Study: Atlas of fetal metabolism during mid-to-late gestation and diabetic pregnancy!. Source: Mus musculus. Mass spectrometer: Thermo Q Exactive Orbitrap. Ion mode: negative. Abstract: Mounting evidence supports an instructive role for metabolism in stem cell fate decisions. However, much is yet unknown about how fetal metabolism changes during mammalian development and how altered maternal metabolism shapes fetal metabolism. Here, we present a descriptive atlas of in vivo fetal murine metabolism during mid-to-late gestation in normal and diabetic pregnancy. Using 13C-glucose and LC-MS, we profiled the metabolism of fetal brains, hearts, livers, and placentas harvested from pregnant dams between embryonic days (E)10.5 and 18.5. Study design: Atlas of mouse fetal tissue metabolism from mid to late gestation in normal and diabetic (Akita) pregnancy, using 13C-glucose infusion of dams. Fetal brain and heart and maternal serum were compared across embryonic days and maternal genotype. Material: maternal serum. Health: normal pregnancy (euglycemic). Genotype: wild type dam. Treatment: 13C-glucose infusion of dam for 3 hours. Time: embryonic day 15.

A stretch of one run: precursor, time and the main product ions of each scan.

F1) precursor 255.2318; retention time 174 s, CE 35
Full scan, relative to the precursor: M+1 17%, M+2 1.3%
msms = [(91.0489, 1), (255.2318, 100)]

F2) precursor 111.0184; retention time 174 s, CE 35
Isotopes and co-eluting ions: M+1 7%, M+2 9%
msms = [(54.0501, 1), (69.0372, 1), (83.0123, 2), (111.0184, 100)]

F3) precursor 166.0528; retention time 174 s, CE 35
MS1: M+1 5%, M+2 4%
msms = [(71.0121, 7), (79.9556, 9), (81.9516, 100), (81.9597, 14), (82.9595, 7), (96.9585, 62), (97.0635, 7), (125.0953, 9), (150.9872, 27), (153.0050, 15)]

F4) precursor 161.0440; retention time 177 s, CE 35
msms = [(89.0420, 24), (91.0497, 26), (96.9645, 100), (101.0226, 28), (120.0435, 43)]

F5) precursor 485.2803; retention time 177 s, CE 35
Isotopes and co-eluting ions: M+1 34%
msms = [(53.9185, 1), (53.9214, 5), (78.9574, 1), (242.9824, 1), (485.2804, 100)]

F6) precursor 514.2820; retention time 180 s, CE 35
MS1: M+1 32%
msms = [(85.9487, 1), (85.9930, 1), (149.9780, 1), (234.8535, 2), (365.8143, 1), (514.2821, 100)]

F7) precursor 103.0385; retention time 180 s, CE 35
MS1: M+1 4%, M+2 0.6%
msms = [(57.0331, 51), (59.0123, 2), (60.0076, 4), (85.0280, 4), (101.0228, 3), (103.0384, 100)]

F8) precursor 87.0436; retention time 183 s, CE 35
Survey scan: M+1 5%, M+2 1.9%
msms = [(87.0070, 2), (87.0223, 2), (87.0436, 100), (87.0675, 2)]

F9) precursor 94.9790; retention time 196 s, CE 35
msms = [(76.9684, 100), (94.9790, 58)]

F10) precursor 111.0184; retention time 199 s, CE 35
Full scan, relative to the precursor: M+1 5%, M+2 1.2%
msms = [(110.9851, 1), (111.0184, 100), (111.0487, 2)]

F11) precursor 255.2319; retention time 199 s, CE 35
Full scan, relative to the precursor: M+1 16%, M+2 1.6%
msms = [(91.0490, 2), (255.2318, 100)]

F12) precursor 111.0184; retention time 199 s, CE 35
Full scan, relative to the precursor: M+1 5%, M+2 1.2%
msms = [(63.9044, 5), (68.9942, 100), (69.0330, 18), (85.0281, 12), (85.1187, 5), (87.0075, 8), (103.1390, 5)]

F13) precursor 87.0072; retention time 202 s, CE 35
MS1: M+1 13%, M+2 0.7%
msms = [(59.0123, 11), (59.9837, 3), (87.0072, 100)]

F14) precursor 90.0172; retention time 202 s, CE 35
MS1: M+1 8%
msms = [(50.9891, 3), (61.0190, 12), (74.9891, 13), (90.0173, 100)]

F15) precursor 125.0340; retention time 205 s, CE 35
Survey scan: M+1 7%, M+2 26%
msms = [(67.9723, 5), (81.0328, 6), (96.9585, 100), (125.0339, 61)]

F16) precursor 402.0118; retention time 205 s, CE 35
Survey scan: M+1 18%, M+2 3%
msms = [(79.9557, 20), (80.9636, 25), (132.0440, 5), (212.0011, 100)]

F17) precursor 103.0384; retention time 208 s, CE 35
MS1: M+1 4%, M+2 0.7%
msms = [(57.0331, 55), (59.0124, 6), (60.0075, 4), (85.0282, 2), (101.0226, 2), (103.0384, 100)]

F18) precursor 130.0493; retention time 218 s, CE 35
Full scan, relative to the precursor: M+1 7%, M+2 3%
msms = [(58.0283, 15), (88.0388, 100), (89.0421, 4), (130.0494, 13)]

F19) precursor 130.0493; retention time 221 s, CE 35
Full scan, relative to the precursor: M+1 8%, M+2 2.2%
msms = [(56.0696, 10), (60.0351, 42), (71.0123, 19), (71.0952, 13), (87.0073, 19), (87.0357, 16), (88.0388, 100), (90.0455, 65), (91.0488, 69), (115.9191, 39)]

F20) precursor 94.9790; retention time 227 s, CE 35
msms = [(76.9685, 100), (94.9790, 55)]

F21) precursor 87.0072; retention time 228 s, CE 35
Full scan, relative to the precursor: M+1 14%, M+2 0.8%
msms = [(59.0123, 7), (59.9837, 3), (87.0072, 100)]

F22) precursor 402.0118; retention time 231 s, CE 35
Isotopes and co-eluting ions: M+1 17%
msms = [(79.9557, 20), (80.9635, 24), (132.0439, 6), (166.0171, 2), (166.0529, 3), (183.0419, 4), (212.0011, 100)]

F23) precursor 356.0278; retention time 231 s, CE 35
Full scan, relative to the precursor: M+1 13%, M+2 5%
msms = [(79.9556, 4), (106.9793, 2), (110.9742, 2), (166.0164, 100)]

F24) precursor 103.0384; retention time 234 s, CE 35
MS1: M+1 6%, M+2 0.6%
msms = [(57.0331, 5), (59.0123, 100), (103.0384, 33)]

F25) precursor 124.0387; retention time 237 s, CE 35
msms = [(53.3835, 87), (57.9068, 97), (81.9584, 99), (113.8898, 100)]

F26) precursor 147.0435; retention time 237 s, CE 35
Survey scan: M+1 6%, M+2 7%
msms = [(57.0333, 10), (59.0123, 100), (70.0285, 13), (71.0124, 11), (85.0280, 39), (87.0073, 16), (101.0592, 17), (110.1359, 6), (129.0457, 7), (129.0547, 11), (147.0449, 18)]

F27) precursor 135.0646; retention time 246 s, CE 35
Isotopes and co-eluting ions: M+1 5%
msms = [(55.0175, 5), (69.0330, 11), (71.0123, 9), (85.0280, 17), (87.0436, 100), (88.0469, 2), (92.0238, 30), (103.0385, 3), (109.9405, 2), (135.0646, 15)]

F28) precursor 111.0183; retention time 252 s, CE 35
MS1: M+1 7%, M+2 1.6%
msms = [(79.9557, 4), (111.0184, 100)]

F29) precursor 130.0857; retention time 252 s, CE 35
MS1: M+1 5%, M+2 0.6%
msms = [(58.0284, 2), (88.0389, 7), (130.0857, 100)]

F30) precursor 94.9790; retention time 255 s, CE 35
msms = [(76.9684, 100), (94.9790, 59)]

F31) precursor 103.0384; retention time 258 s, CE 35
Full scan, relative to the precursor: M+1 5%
msms = [(57.0330, 3), (59.0123, 71), (73.0279, 100), (103.0384, 36)]

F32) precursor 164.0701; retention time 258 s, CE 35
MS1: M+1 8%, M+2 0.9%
msms = [(72.0076, 29), (103.0540, 2), (121.0279, 7), (147.0436, 100), (148.0470, 5), (164.0701, 52)]

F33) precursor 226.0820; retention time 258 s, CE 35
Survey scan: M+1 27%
msms = [(66.0335, 7), (67.0284, 5), (88.0387, 8), (89.0227, 4), (90.0258, 6), (93.0442, 100), (110.0345, 60), (110.0591, 7), (110.0709, 26), (112.0390, 4), (130.0856, 29), (135.0546, 12), (154.0608, 8), (155.0348, 3), (158.0593, 3), (182.0916, 7), (182.1168, 4), (194.8207, 4), (226.0822, 15)]

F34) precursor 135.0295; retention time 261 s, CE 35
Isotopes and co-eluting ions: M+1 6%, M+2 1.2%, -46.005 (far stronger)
msms = [(55.0174, 1), (65.0130, 1), (69.0331, 3), (71.0123, 2), (85.0279, 5), (87.0436, 30), (92.0238, 47), (92.0489, 1), (135.0296, 100)]

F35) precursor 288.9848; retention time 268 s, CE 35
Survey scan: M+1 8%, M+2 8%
msms = [(60.9916, 4), (72.0076, 3), (89.0229, 35), (94.9790, 3), (115.0192, 31), (135.0296, 6), (154.9458, 28), (172.9561, 13), (192.9966, 52), (198.9525, 3), (211.0079, 5), (226.9665, 4), (252.9639, 9), (270.9747, 100)]

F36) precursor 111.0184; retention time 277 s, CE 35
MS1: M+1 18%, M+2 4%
msms = [(54.9442, 1), (68.0125, 2), (71.0903, 1), (83.0121, 3), (111.0184, 100)]

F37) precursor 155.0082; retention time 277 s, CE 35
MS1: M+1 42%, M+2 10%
msms = [(111.0184, 100), (112.0218, 18)]

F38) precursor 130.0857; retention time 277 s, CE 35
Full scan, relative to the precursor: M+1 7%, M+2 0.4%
msms = [(88.0388, 1), (130.0857, 100)]

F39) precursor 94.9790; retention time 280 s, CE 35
msms = [(76.9684, 100), (94.9790, 51)]

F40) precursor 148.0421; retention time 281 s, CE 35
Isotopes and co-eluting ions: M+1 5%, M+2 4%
msms = [(58.0283, 3), (59.0123, 4), (61.9868, 11), (63.9609, 7), (63.9913, 7), (72.9916, 12), (75.0072, 100), (103.0656, 5), (131.0337, 15), (131.0609, 12), (139.0476, 4)]

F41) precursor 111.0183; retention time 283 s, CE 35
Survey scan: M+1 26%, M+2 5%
msms = [(57.0333, 9), (68.9942, 100), (71.0123, 12), (85.0277, 24)]

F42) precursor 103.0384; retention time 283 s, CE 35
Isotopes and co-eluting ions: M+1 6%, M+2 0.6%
msms = [(57.0331, 7), (59.0124, 66), (59.0236, 100), (60.0076, 3), (60.0269, 3), (73.0280, 95), (85.0278, 4), (103.0384, 34)]

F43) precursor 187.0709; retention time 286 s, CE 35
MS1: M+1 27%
msms = [(58.0283, 35), (83.0599, 2), (84.0439, 3), (101.0704, 12), (109.0389, 2), (115.0193, 23), (125.0330, 2), (125.0704, 100), (126.0739, 4), (127.0496, 82), (128.0337, 14), (128.0532, 5), (143.0809, 7), (145.0602, 84), (146.0634, 4), (169.0604, 19), (187.0706, 31)]

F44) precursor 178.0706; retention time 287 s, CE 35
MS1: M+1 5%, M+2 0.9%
msms = [(60.9916, 100), (61.9868, 6), (116.0701, 6)]

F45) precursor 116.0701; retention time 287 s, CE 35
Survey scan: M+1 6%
msms = [(59.0125, 5), (59.9838, 74), (60.9916, 18), (71.0123, 7), (72.0439, 11), (72.9681, 8), (73.0279, 10), (74.0232, 100), (75.0266, 3), (86.0232, 13), (98.0233, 3), (99.0072, 2), (116.0701, 29)]

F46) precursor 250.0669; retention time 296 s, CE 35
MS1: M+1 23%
msms = [(61.9868, 100), (125.0703, 9), (127.0495, 11), (143.0811, 3), (145.0602, 12), (166.0526, 18), (169.0602, 7), (187.0708, 27)]

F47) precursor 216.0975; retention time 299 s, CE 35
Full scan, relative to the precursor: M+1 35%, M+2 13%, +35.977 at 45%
msms = [(98.1084, 15), (101.0706, 27), (102.0743, 17), (105.0286, 16), (116.0228, 19), (127.0477, 15), (131.0807, 46), (133.0873, 20), (146.0598, 100), (157.0751, 25), (174.0956, 15), (175.0980, 73), (200.0747, 16)]

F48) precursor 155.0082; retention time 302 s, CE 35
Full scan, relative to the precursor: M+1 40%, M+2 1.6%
msms = [(109.0391, 3), (111.0184, 100), (112.0218, 17)]

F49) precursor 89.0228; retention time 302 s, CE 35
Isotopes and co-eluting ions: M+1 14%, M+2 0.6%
msms = [(62.9428, 1), (71.0122, 2), (87.0072, 2), (89.0228, 100)]

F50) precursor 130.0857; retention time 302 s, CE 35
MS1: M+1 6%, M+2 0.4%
msms = [(130.0465, 2), (130.0857, 100), (130.1200, 1), (130.1302, 1)]

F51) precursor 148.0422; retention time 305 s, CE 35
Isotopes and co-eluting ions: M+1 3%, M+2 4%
msms = [(59.0122, 8), (71.0122, 34), (72.9913, 11), (73.0278, 11), (75.0071, 81), (86.0411, 9), (87.0073, 19), (89.0229, 100), (90.0145, 8), (100.0389, 10), (101.0421, 10), (103.0383, 12), (109.0263, 10), (121.0275, 10), (131.0337, 28)]

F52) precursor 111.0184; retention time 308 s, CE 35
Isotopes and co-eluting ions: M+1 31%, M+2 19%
msms = [(61.7986, 5), (66.4162, 6), (67.0286, 7), (70.4812, 6), (79.2627, 7), (83.0124, 17), (111.0184, 100)]

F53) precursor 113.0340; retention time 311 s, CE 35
msms = [(57.0332, 8), (60.0014, 8), (61.9343, 9), (68.9942, 100), (85.0281, 28), (113.0343, 15)]

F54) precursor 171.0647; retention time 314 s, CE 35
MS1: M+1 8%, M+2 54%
msms = [(58.0282, 57), (70.0284, 25), (78.9577, 9), (79.9427, 8), (84.0438, 14), (86.0596, 35), (87.0551, 25), (96.0077, 34), (101.0704, 18), (102.9554, 12), (111.0552, 31), (111.0805, 9), (113.0344, 13), (114.0184, 40), (129.0908, 34), (130.0497, 31), (131.0450, 12), (131.0813, 10), (151.0997, 8), (154.9463, 97), (154.9587, 23), (155.0449, 100)]

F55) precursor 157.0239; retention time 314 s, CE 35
msms = [(51.9871, 9), (59.0125, 13), (70.0281, 12), (112.0219, 79), (113.0250, 100), (113.0334, 34), (113.0591, 86), (114.0286, 27)]

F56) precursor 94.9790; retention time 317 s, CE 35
msms = [(76.9684, 100), (94.9790, 49)]

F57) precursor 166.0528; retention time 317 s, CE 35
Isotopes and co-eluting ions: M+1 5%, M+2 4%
msms = [(68.9942, 7), (79.9557, 35), (80.9636, 3), (122.0315, 1), (166.0527, 100)]

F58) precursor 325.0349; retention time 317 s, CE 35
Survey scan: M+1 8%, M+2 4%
msms = [(79.9556, 3), (124.9897, 100)]

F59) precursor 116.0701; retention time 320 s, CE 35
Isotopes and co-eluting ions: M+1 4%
msms = [(59.9837, 1), (60.9916, 1), (72.9680, 1), (73.0279, 1), (74.0232, 1), (98.0232, 1), (116.0701, 100)]

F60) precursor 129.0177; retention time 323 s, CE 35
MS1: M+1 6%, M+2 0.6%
msms = [(55.0174, 4), (57.0331, 47), (58.9924, 35), (67.0174, 100), (68.0205, 4), (68.9942, 31), (71.0122, 5), (83.0121, 5), (85.0278, 17), (112.0012, 2), (125.8709, 2), (129.0175, 9)]

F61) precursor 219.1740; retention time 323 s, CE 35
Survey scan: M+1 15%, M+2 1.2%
msms = [(144.0440, 1), (219.1742, 100)]

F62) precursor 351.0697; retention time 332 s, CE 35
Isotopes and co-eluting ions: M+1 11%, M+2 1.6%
msms = [(62.9626, 26), (80.9730, 5), (199.0362, 100)]

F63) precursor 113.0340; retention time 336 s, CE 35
msms = [(68.9942, 100), (85.0281, 16), (86.0231, 12), (96.0803, 11), (113.0342, 18)]
